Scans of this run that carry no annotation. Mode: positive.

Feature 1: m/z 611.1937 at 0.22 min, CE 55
189.6029 100
278.6948 97
109.0376 96
94.3954 94
202.2798 91
107.2880 86
53.9054 82
51.1320 78
51.5810 71

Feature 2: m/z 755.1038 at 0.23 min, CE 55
211.8197 100
485.9748 91
427.1930 91
461.9161 89
195.1007 84
219.0190 82

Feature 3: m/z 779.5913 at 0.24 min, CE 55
693.7625 100
325.1817 98
148.9487 73
66.8947 65
70.9339 61

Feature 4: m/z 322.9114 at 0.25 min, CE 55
140.0313 100
128.8584 97
293.0903 95
54.0644 81

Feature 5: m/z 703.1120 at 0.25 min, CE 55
688.9033 100
306.6367 96
126.4353 84
94.6128 78
100.3096 77
85.4203 74

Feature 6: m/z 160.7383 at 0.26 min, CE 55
56.6100 100
53.2224 98

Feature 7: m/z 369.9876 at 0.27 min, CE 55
123.9594 100
179.1165 97
235.2152 82
224.8451 74

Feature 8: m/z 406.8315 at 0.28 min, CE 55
384.1273 100
246.8903 84
292.2259 78
59.0703 74
61.0281 64

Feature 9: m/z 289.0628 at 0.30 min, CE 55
206.4808 100
156.6415 100
114.3459 99
137.3679 94
80.0116 92
64.0917 91
63.5722 79
52.4795 78

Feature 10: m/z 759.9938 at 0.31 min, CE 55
191.6570 100
108.6098 85
368.9972 83
123.9903 80
125.6461 78
61.5209 70

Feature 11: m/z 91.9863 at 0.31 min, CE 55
54.2935 100
70.5508 96
69.4679 96

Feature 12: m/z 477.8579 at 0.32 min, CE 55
303.7324 100
250.1300 100
430.6967 92
73.0304 87
112.9663 79
78.0992 76
96.8954 71

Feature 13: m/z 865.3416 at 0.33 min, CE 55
442.6554 100
733.3083 98
97.0157 93
94.1282 88
81.9088 88

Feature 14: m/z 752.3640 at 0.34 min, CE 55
65.0787 100
503.0873 87
495.1756 82
527.6964 82
382.0476 82
126.1581 78

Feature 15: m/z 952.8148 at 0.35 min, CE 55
105.1400 100
609.8404 99
96.1178 97
408.8193 84

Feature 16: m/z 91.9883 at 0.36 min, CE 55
59.3562 100
62.3203 100
51.4387 86

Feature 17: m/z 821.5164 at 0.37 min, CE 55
115.0015 100
679.2172 99
625.7200 88
348.3881 87
267.3054 84
66.9648 67

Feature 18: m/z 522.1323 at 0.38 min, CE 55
118.0727 100
277.7261 86
299.1644 82
146.8308 81
114.9657 69

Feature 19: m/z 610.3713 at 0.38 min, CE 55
316.8392 100
565.6440 97
525.7817 87
77.0159 84
112.0502 76

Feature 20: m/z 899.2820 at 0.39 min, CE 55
736.6719 100
131.9114 99
266.1190 97
273.9893 85
69.0884 79

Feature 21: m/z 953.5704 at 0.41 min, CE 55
767.4613 100
628.3085 90
448.4920 87
350.8588 83
82.9160 78

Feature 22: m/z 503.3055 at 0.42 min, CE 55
236.2500 100
423.6555 95
205.8575 92
208.3629 84
87.1739 82

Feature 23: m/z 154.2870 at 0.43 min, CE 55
133.6702 100
99.8324 96
64.5891 87
88.4775 84
104.0774 84
56.9667 82
54.4404 80
51.5027 75

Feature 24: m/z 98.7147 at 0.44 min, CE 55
83.9079 100
68.9282 91
78.0518 82
90.1074 78

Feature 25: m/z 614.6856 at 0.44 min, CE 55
381.1337 100
480.6317 96
152.6009 91
93.3759 89
107.6400 88
96.6237 87
89.7007 86
69.4625 85
50.0789 84
177.4589 84
202.0182 84

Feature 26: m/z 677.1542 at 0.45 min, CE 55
113.9397 100
156.9619 96
137.8269 92
58.0043 68

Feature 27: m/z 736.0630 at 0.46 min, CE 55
418.7981 100
187.8532 99
78.0385 98
239.2388 95
69.9338 94
527.9704 94
103.1274 87
63.0086 85
69.9376 84

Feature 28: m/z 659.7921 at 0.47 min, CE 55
260.6216 100
81.7491 90
110.2540 87
121.1548 85
317.0649 84
57.7249 83
64.7691 78
52.8992 70

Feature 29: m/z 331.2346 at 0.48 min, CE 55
204.0849 100
64.0924 96
131.0631 96
181.0297 90
325.9268 89
165.8486 86

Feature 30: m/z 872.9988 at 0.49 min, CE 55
699.8911 100
631.1705 82
400.3378 80
358.9810 78
182.2002 73
66.9292 68

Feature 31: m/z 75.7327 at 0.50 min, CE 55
54.6137 100
58.6959 99
63.4196 95
54.2844 93

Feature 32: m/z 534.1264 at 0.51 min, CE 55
91.6906 100
478.5821 97
82.2906 89
102.8193 88
73.3031 82
50.4642 80
54.6631 75
53.0000 69

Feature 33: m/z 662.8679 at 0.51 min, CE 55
651.8993 100
153.8923 95
202.7970 86
70.6171 79
68.4211 76
127.4380 73
50.6829 69

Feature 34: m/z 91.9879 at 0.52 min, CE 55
71.7622 100
55.3974 98
51.9287 95
65.0325 92
63.1203 84

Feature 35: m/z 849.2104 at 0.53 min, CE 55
199.7957 100
113.0500 91
493.2811 89
90.0954 80

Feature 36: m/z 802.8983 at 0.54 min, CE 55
391.6809 100
413.2209 95
627.7117 88
504.0630 83
78.0033 80

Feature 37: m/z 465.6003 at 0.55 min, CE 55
238.5046 100
185.2189 95
166.2948 86
149.5035 85
68.7990 81
62.4050 81
86.6038 80
53.0754 73

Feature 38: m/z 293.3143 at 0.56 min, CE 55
266.1233 100
124.7022 94
268.8029 92
134.2242 92
84.2993 86
55.9723 74
54.3092 67

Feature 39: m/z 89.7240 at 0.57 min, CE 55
61.0292 100
88.0046 50
57.9356 25
74.9982 9
87.0044 7
72.9377 6
71.9408 4
62.0325 4
71.9299 4
74.9380 3

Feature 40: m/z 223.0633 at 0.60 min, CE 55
209.0113 100
91.0579 47
73.0474 34
169.0343 12
207.0307 10
210.0122 5
214.9860 4
93.0701 4
75.0263 4
121.0648 4
151.0244 3

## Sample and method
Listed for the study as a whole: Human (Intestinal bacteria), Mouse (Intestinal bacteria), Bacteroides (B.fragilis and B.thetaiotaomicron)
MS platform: Thermo Q-Exactive HF
Sample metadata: method: Fmoc-derivatization-LC-HRMS; time: 24 h; treatment: 13C-labelled inulin tracer; material: microbial cells; sample source: mouse feces
Title: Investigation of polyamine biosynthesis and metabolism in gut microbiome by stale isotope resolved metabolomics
